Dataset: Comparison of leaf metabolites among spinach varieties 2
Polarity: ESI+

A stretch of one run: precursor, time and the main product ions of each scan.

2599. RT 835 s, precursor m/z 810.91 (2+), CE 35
Tall [over 30%] | 680.06; 736.37; 737.03
Medium [5 to 30%] | 666.10; 722.72; 788.04; 1065.49; 1164.56; 1165.59; 1221.53

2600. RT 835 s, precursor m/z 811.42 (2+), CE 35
Tall [over 30%] | 680.17; 736.70
Medium [5 to 30%] | 666.53; 681.09; 723.19; 737.53; 788.58; 1065.46; 1164.54; 1165.55

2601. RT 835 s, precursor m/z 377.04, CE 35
Tall [over 30%] | 307.99; 309.00

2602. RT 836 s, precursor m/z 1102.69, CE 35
Tall [over 30%] | 665.28; 666.29; 1084.55
Medium [5 to 30%] | 485.33; 486.33; 647.34; 648.37; 892.47; 971.58; 1044.52

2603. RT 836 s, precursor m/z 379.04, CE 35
Tall [over 30%] | 310.04; 311.02

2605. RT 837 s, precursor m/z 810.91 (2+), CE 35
Tall [over 30%] | 736.61
Medium [5 to 30%] | 666.08; 679.87; 680.51; 722.68; 737.47; 788.11; 793.53; 1164.56; 1165.61

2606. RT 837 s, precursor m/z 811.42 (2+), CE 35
Tall [over 30%] | 680.54; 736.79
Medium [5 to 30%] | 666.08; 679.93; 723.18; 737.55; 788.32; 793.82; 1164.48; 1165.56

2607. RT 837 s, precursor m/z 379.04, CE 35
Tall [over 30%] | 310.06; 311.05

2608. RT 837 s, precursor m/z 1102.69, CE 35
Tall [over 30%] | 665.31; 666.30; 1084.57
Medium [5 to 30%] | 485.32; 486.25; 607.40; 647.35; 648.26; 1044.53; 1083.83

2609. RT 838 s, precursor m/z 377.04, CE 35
Tall [over 30%] | 308.01; 308.97

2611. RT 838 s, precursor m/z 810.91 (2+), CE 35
Tall [over 30%] | 680.04; 736.56
Medium [5 to 30%] | 666.10; 722.46; 737.50; 787.90; 788.64; 1164.51; 1165.49; 1221.49

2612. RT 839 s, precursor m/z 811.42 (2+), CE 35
Tall [over 30%] | 680.12; 736.64
Medium [5 to 30%] | 666.55; 681.00; 723.13; 737.50; 788.17; 793.64; 1164.56; 1165.53

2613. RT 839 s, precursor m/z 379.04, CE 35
Tall [over 30%] | 310.06; 311.12

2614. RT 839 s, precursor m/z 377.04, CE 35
Tall [over 30%] | 307.97; 308.99

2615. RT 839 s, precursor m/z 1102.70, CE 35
Tall [over 30%] | 647.29; 665.30; 666.29; 1044.52; 1084.68
Medium [5 to 30%] | 485.34; 486.43; 648.31; 891.56; 1083.65

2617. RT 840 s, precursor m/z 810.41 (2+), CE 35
Tall [over 30%] | 679.86; 736.61
Medium [5 to 30%] | 666.07; 680.62; 737.49; 787.83; 788.43; 1065.54; 1164.45; 1165.56

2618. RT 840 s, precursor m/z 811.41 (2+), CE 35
Tall [over 30%] | 680.13; 736.31; 737.02
Medium [5 to 30%] | 666.09; 680.96; 722.72; 788.16; 793.22; 1164.52; 1165.52

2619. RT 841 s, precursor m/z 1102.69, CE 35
Tall [over 30%] | 648.37; 665.28; 666.30
Medium [5 to 30%] | 485.25; 486.26; 608.36; 647.36; 1044.49; 1084.22; 1084.82

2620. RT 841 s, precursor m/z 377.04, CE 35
Tall [over 30%] | 308.00; 308.98

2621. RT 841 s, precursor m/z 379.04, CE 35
Tall [over 30%] | 309.98; 310.96

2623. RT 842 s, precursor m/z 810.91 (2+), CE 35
Tall [over 30%] | 680.08; 736.37; 737.05; 1164.49
Medium [5 to 30%] | 666.07; 722.63; 788.09; 793.23; 1065.39; 1165.50

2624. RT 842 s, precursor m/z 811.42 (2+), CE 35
Tall [over 30%] | 680.26; 736.74; 737.51
Medium [5 to 30%] | 666.50; 681.11; 722.76; 788.26; 789.03; 794.09; 1165.53

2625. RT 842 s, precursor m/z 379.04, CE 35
Tall [over 30%] | 310.00; 311.01

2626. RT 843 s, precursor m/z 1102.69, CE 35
Tall [over 30%] | 648.30; 665.24; 666.27; 1084.69
Medium [5 to 30%] | 485.31; 486.23; 647.33; 1043.86; 1044.55; 1083.91

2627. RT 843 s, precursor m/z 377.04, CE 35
Tall [over 30%] | 308.99
Medium [5 to 30%] | 308.01

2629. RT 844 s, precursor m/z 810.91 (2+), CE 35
Tall [over 30%] | 680.05; 736.31; 737.02; 788.15
Medium [5 to 30%] | 666.11; 722.58; 727.87; 1065.46; 1164.49; 1165.61

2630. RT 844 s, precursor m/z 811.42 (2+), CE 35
Tall [over 30%] | 680.23; 736.69
Medium [5 to 30%] | 666.18; 681.13; 722.80; 737.54; 788.23; 793.48; 1164.56; 1165.56

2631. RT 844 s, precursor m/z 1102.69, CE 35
Tall [over 30%] | 648.36; 665.27; 666.39; 1084.63
Medium [5 to 30%] | 339.24; 486.28; 607.38; 647.29; 892.56; 1044.62

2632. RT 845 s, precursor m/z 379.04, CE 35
Tall [over 30%] | 310.13; 311.02

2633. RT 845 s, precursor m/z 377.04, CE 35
Tall [over 30%] | 308.97
Medium [5 to 30%] | 308.00
